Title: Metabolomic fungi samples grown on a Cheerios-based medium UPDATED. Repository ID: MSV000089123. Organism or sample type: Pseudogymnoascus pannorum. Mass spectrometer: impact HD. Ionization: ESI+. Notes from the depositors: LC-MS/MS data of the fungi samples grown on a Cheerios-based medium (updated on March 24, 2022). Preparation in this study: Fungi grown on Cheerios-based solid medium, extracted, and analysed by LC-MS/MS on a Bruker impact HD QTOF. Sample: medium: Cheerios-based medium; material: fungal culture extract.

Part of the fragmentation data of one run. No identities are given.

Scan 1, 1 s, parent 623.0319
540.006:100 623.031:75 558.017:40 477.990:38 393.970:35 475.994:29 455.988:23 415.971:19 413.978:17 541.006:15 331.954:13 351.959:8 289.943:8 373.963:8 291.938:7 269.938:7 353.957:6 329.960:6

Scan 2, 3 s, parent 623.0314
623.033:100 540.005:85 477.989:37 558.018:27 475.993:22 393.972:20 455.986:15 541.006:13 415.971:12 331.951:12 413.975:12 559.018:9 351.957:8 373.964:7 457.979:6 269.936:6 349.965:5 476.995:5

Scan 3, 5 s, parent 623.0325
623.031:100 540.007:85 558.017:38 477.991:33 393.969:18 475.992:16 413.975:15 455.986:13 541.010:13 415.971:11 331.952:9 351.957:8 457.983:5 289.941:5 333.944:5 395.967:5 290.926:5 247.935:4

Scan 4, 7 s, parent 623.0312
623.031:100 540.005:77 477.989:34 558.015:21 455.985:17 393.973:13 475.993:10 541.010:8 415.976:8 413.974:7 351.960:7 289.939:6 331.953:5 559.014:4 478.987:4 290.928:4

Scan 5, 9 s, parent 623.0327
623.033:100 540.005:80 477.990:31 558.017:27 475.993:19 455.988:18 393.970:16 541.008:15 331.954:11 415.975:10 457.980:7 289.946:6 413.974:6 329.958:6 351.962:5 395.967:5 353.953:4 291.939:4

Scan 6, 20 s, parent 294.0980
294.098:100 124.039:84 141.054:53 125.060:45 153.053:27 129.018:26 139.040:24 101.023:15 210.076:14 97.064:9 68.999:8 123.051:8 113.059:7 121.030:5 140.042:5 126.061:4 171.065:4 142.058:4

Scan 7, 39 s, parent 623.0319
623.031:100 540.006:84 558.016:29 477.987:26 475.993:19 393.971:16 415.973:15 541.010:12 455.987:11 413.976:10 289.945:10 331.954:9 351.960:8 290.927:6 373.965:5 311.945:5 457.982:5 269.934:4

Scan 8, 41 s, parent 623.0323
623.032:100 540.007:89 477.987:42 558.017:38 475.996:25 393.970:16 455.985:15 541.010:12 413.978:11 331.952:11 415.973:11 457.981:9 395.963:7 351.961:6 559.014:5 373.965:5 411.982:5 269.932:5

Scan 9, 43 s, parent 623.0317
623.032:100 540.007:64 477.989:24 558.016:18 475.993:15 415.970:13 455.986:12 393.970:11 541.009:11 413.978:10 351.961:7 331.952:6 289.943:6 457.985:5 291.940:4 329.956:4 494.014:4 559.024:4

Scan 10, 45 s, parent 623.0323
623.033:100 540.006:75 477.991:32 558.019:27 393.971:21 475.992:18 455.988:14 541.008:10 415.971:10 413.977:9 289.942:7 457.986:7 478.986:6 125.991:6 331.953:6 351.954:5 559.026:5 373.963:5

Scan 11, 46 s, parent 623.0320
540.007:100 623.032:98 477.989:36 558.016:36 475.993:22 393.970:16 415.971:14 455.988:13 413.975:9 541.014:8 331.954:7 289.942:7 478.988:7 351.962:6 311.947:6 287.950:5 329.954:5 269.935:4

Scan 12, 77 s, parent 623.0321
623.033:100 540.006:84 558.017:32 477.987:27 475.995:15 413.974:15 393.969:15 415.974:15 455.985:14 331.953:10 289.943:9 541.011:8 457.984:7 351.960:6 559.019:5 373.965:5 311.949:4 269.937:4

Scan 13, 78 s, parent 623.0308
623.031:100 540.005:92 558.015:34 477.991:33 475.997:30 393.970:19 455.984:18 415.970:15 413.980:13 541.010:12 331.956:9 351.960:9 287.946:7 353.954:7 373.965:5 395.968:5 602.023:5 352.949:4

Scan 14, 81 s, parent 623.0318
623.031:100 540.007:74 477.991:28 558.015:24 393.973:18 475.994:18 415.974:16 455.989:12 541.010:12 413.979:11 457.985:7 290.929:6 351.958:6 331.954:5 125.990:5 391.973:4 353.957:4 289.945:4

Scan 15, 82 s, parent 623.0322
623.031:100 540.006:72 558.016:20 477.988:20 475.994:15 393.970:15 455.987:13 415.970:12 413.979:9 331.954:6 541.007:5 353.952:4 289.942:4 291.938:4 351.959:4 373.968:4 457.987:3 494.004:3

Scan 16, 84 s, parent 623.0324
623.032:100 540.003:80 477.990:27 558.017:25 475.991:20 393.971:16 415.973:13 455.990:11 541.013:9 331.954:9 413.976:9 457.991:7 353.957:7 351.963:6 333.956:5 478.997:5 125.996:5 290.930:5

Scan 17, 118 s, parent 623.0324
623.030:100 540.005:79 477.990:34 558.014:34 393.971:20 455.987:18 475.993:17 415.973:12 541.012:10 413.978:8 559.018:7 331.953:7 289.942:7 478.988:6 351.960:5 311.946:5 125.990:4 291.936:4

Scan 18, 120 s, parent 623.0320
623.033:100 540.006:68 477.990:24 558.014:19 393.971:15 415.971:14 475.996:12 455.989:11 413.975:9 541.008:8 289.944:6 331.956:5 373.964:4 291.937:4 351.956:3 457.981:3

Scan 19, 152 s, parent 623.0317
623.031:100 540.006:78 477.989:30 558.015:25 475.996:15 413.974:15 455.988:13 393.970:11 541.005:11 415.969:10 331.953:7 289.942:7 351.956:6 287.950:4 416.967:4 353.956:4 349.963:4

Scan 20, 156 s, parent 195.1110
149.107:100 123.093:32 122.084:19 107.057:8 174.971:7 135.090:7 150.114:7 149.072:7 91.058:6 121.075:6 117.070:5 156.975:5

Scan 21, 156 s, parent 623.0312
623.031:100 540.006:93 477.991:33 558.014:29 393.971:20 475.992:20 455.988:15 541.009:12 415.975:12 413.976:10 457.984:6 331.955:6 559.029:5 309.950:5 395.969:5 351.960:5 269.936:5 289.944:4

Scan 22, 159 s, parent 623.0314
623.030:100 540.006:79 477.991:29 558.018:22 475.996:21 393.973:19 331.955:11 415.974:10 455.990:10 413.981:9 541.005:6 351.963:6 478.981:5 353.956:5 289.941:4 416.960:4 352.952:4 349.964:4

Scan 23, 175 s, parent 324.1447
166.086:100 151.063:86 150.055:12 167.089:9 136.040:7 152.068:5 133.052:4 138.092:4 125.061:3 154.086:3 148.076:2 123.069:2 153.080:2 107.073:2 138.056:1 265.105:1 123.041:1 122.060:1

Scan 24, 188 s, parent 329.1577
165.066:100 261.988:35 278.994:33 123.041:19 119.075:17 166.070:14 183.064:13 232.994:12 130.066:10 329.158:10 245.000:10 131.051:8 255.123:8 111.046:8 197.086:7 132.053:6 179.112:6 262.994:6

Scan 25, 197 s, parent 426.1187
276.087:100 426.119:44 277.090:14 312.051:5 261.064:2 278.094:2 233.070:2 244.061:1 313.057:1 216.067:1

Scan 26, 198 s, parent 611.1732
136.062:100 444.092:12 415.089:11 137.061:9 295.115:8 281.137:7 151.036:7 224.057:6 298.072:6 416.094:5 265.078:5 312.083:5 316.088:5 323.144:5 341.157:4 251.121:4 356.081:4 352.064:4

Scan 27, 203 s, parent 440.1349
293.076:100 259.062:97 290.105:45 425.099:42 275.066:25 440.134:21 329.044:21 260.066:21 299.055:14 217.050:12 411.082:12 243.042:6 291.103:6 183.152:5 426.096:5 294.077:5 276.072:5 177.124:4

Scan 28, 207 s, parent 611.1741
254.079:100 476.119:30 295.153:14 477.118:14 255.087:12 359.108:12 136.061:11 329.153:10 323.148:10 123.042:10 276.062:9 273.078:9 287.091:9 209.076:8 353.161:8 259.061:8 444.096:8 299.055:8

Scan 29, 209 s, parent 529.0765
445.056:100 427.046:55 487.067:35 417.061:29 446.057:26 428.048:15 488.067:11 469.057:9 418.064:9 459.069:7 529.074:7 387.061:7 463.067:6 399.053:6 472.044:6 259.060:6 431.078:5 137.059:4

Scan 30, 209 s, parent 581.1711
122.071:100 341.049:34 581.170:34 383.061:10 123.076:8 323.142:6 342.051:5 549.144:4 237.111:4 295.111:4 309.130:4 209.079:4 550.145:4 285.075:3 197.074:3 137.059:3 81.045:3 279.120:3

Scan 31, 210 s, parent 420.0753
315.032:100 301.017:95 326.049:91 388.049:73 370.039:30 327.049:22 317.014:20 316.035:19 389.053:18 302.019:17 298.017:8 299.039:8 390.050:7 328.036:7 371.032:5 270.024:4 303.014:4 272.068:4

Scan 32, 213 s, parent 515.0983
473.089:100 474.093:31 515.101:27 431.078:26 259.061:15 209.078:11 197.078:11 283.116:10 195.099:10 267.120:10 355.084:9 354.070:7 169.088:7 138.066:7 217.047:6 325.164:6 255.122:6 173.041:5

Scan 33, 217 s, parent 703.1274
357.059:100 371.074:96 372.083:22 358.060:21 123.043:20 385.183:18 309.040:18 337.032:15 137.055:15 209.077:14 355.173:13 237.111:13 458.108:12 203.064:12 267.121:12 397.182:11 341.156:11 354.113:11

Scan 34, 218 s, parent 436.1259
272.068:100 299.056:87 287.092:73 271.061:25 209.045:24 273.074:21 247.062:20 288.095:20 335.103:19 283.064:17 300.057:11 127.040:9 297.080:9 331.083:9 298.080:9 363.102:8 255.064:8 281.077:8

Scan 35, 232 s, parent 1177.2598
557.109:100 465.082:87 589.136:50 151.039:42 558.112:27 466.086:26 433.057:19 590.140:16 439.104:10 515.101:7 559.115:7 539.102:7 467.088:5 497.083:5 152.043:5 423.076:5 434.061:5 407.076:4

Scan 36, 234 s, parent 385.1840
321.077:100 322.080:19 279.067:18 311.092:16 255.121:15 293.083:14 269.044:11 137.060:10 121.062:8 123.081:8 123.040:7 183.063:7 181.086:7 251.069:7 197.082:7 97.065:6 296.057:6 179.102:6

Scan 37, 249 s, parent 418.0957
344.059:100 326.047:61 301.016:27 345.063:16 327.049:15 86.061:11 298.018:10 346.057:7 328.044:6 299.037:6 302.019:4 139.075:3 270.018:3 169.085:2 347.054:2 123.041:2 123.081:2 119.083:2

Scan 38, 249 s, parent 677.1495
209.045:100 435.074:22 313.033:14 210.046:14 463.068:13 449.091:13 285.043:12 417.057:10 314.038:10 407.072:9 189.054:9 123.082:9 408.080:8 181.083:8 391.241:8 207.099:7 467.098:6 197.079:6

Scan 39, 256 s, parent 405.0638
327.032:100 329.046:38 301.018:22 330.054:13 132.101:12 314.028:11 328.034:11 99.044:9 403.274:9 302.019:8 97.065:8 301.053:8 123.044:8 373.037:8 177.089:7 86.098:7 121.064:6 123.080:6

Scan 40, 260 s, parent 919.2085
763.131:100 341.065:58 731.107:54 151.039:47 764.126:35 367.045:27 515.099:24 391.047:23 259.024:22 732.110:18 855.158:18 423.070:16 277.035:16 547.124:15 887.173:14 737.154:13 342.074:11 392.047:10

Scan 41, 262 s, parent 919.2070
763.127:100 341.066:67 731.100:51 515.099:49 764.137:41 391.046:33 151.038:31 367.047:26 887.179:22 705.133:16 732.103:16 855.154:15 342.072:13 277.033:13 765.137:12 706.131:11 259.027:11 795.155:11

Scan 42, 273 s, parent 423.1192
153.079:100 138.055:40 154.084:15 152.071:8 228.029:6 124.076:5 204.029:5 139.060:5 186.018:3 110.060:3 364.107:2 381.110:2 122.059:1 350.091:1 93.057:1

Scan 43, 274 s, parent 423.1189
153.078:100 138.054:39 154.084:17 152.070:9 147.092:8 228.030:7 139.059:5 204.030:4 186.018:4 124.076:4 110.060:4 364.103:2 93.059:2 97.066:2 122.060:2 92.051:2 109.052:1 109.101:1

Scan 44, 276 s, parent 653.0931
287.092:100 299.055:84 272.067:43 331.079:29 137.057:28 271.063:22 136.040:18 209.076:17 300.059:15 297.131:15 237.112:13 295.110:12 251.125:10 337.124:10 288.100:10 337.154:10 295.155:10 181.085:10

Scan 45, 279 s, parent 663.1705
209.044:100 287.092:49 299.055:44 272.068:31 210.048:9 300.060:9 271.061:9 288.095:9 331.081:7 151.040:6 273.073:5 301.069:4 256.075:3 255.065:2 211.049:2 219.032:1

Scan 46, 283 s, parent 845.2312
423.120:100 153.078:43 152.070:28 424.123:26 270.040:5 154.083:5 425.125:4 124.076:4 138.056:2

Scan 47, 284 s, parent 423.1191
153.078:100 138.055:37 152.071:28 124.076:26 154.082:11 270.041:8 93.057:7 109.052:5 92.050:4 216.042:4 139.059:4 110.060:3 122.059:3 125.060:3 174.115:2 125.078:2 423.119:2 123.067:2

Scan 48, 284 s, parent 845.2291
423.119:100 153.078:48 152.071:35 424.123:26 270.041:5 124.076:5 425.125:5 154.082:4 138.056:1

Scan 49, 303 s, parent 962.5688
816.497:100 355.198:61 817.496:60 440.251:51 653.362:44 738.414:42 823.466:37 454.266:26 824.473:24 537.338:18 296.195:17 654.364:17 739.415:15 408.226:12 818.506:12 825.471:11 123.039:10 270.143:10

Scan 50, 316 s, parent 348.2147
348.217:100 272.069:20 299.054:12 179.068:7 161.094:6 165.091:6 271.062:5 143.083:5 181.081:5 291.154:5 147.115:5 153.128:5 93.071:4 123.121:4 300.059:4 187.110:4 96.051:4 289.145:4

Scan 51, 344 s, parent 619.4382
619.439:100 540.007:14 477.992:5 558.020:5 393.971:4 455.981:3 388.247:3 415.972:3 541.005:3 475.994:2 223.098:2 123.041:2 183.064:2 179.106:2 313.161:2 181.080:2 351.956:1 290.928:1

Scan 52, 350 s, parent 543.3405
407.242:100 543.343:87 149.074:38 408.244:23 334.276:19 523.357:18 411.305:18 123.042:17 181.085:14 261.129:10 412.308:9 267.123:9 137.058:9 263.234:8 487.281:8 132.046:8 209.076:7 223.094:7

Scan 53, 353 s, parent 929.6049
476.297:100 474.284:45 477.303:32 181.084:27 475.288:19 543.343:16 123.041:12 123.081:12 197.078:11 255.118:10 137.056:10 473.232:8 477.219:8 455.226:8 353.159:8 479.226:8 165.090:8 927.467:7

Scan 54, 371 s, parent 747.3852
353.064:100 354.067:17 747.387:12 355.069:3 371.072:2

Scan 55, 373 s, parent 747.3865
353.064:100 354.070:33 123.042:29 255.121:26 197.078:23 329.158:19 747.394:15 385.181:14 137.056:13 184.075:12 387.202:10 251.129:10 283.118:10 369.184:10 195.098:9 211.095:8 744.426:8 249.107:8

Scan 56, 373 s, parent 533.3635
531.390:100 238.086:99 123.041:32 255.120:27 123.080:26 355.072:25 197.080:22 531.484:22 458.400:21 123.116:20 460.415:19 209.079:17 137.057:16 271.118:15 531.280:15 285.010:14 97.064:14 223.065:13

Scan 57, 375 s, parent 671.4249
671.424:100 407.241:48 360.215:48 408.244:9 361.217:9 615.362:4 299.057:3 181.084:2 197.079:2 151.072:2 287.092:2 669.401:2 137.058:2 209.077:2 253.106:2 616.365:2 409.248:2 123.041:1

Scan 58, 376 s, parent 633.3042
371.075:100 325.068:97 633.306:26 372.077:18 353.064:16 326.072:15 294.049:12 329.158:4 373.079:3 354.064:3 181.083:3 327.078:2 255.123:2 237.110:2 137.058:2 211.093:2 123.043:2 631.390:2

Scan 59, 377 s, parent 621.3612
621.361:100 540.005:36 477.993:17 619.434:13 455.988:11 558.020:10 475.993:10 137.058:9 351.957:9 329.158:8 519.300:8 521.311:8 393.971:7 209.078:7 415.972:6 211.093:6 541.007:6 123.079:6

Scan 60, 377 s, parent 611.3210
299.056:100 287.092:94 123.042:52 272.069:48 608.391:37 331.084:35 288.095:31 237.110:31 295.155:28 181.083:27 251.091:27 267.124:26 195.101:24 193.085:22 235.129:21 325.162:20 311.146:19 121.061:19
